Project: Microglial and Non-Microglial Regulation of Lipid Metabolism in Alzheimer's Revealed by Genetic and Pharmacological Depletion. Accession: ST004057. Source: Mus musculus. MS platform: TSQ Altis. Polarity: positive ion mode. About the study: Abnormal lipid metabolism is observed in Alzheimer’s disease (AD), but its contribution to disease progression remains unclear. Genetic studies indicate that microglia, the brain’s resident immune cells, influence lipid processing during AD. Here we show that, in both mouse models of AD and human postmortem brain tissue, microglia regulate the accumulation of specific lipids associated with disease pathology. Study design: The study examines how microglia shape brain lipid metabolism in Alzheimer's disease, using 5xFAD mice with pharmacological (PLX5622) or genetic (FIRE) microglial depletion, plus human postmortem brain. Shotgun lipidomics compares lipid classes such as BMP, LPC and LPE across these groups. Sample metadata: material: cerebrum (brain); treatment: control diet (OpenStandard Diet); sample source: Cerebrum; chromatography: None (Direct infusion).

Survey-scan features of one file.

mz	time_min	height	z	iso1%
545.4	0.05	9.6e4	-	-
669.9	0.06	7.3e4	-	-
798.9	0.06	4.9e4	-	-
689.5	0.06	4.6e4	-	-
822.2	0.07	7.4e4	-	-
631.7	0.07	7.2e4	-	-
714.5	0.07	6.3e4	-	-
660.7	0.07	4.9e4	-	-
560.2	0.07	3.9e4	-	-
499.8	0.07	3.0e4	-	-
620.6	0.09	1.0e5	-	-
744.3	0.09	5.7e4	-	-
562.4	0.09	4.8e4	-	-
729.6	0.09	4.8e4	-	-
555.6	0.09	4.6e4	-	-
520.8	0.10	5.8e4	-	-
701.3	0.11	4.1e4	-	-
847.1	0.11	2.4e4	-	-
573.7	0.12	4.6e4	-	-
774.2	0.14	9.7e4	-	-
759.2	0.15	8.8e4	-	-
757.9	0.15	5.3e4	-	-
493.1	0.17	1.3e5	-	-
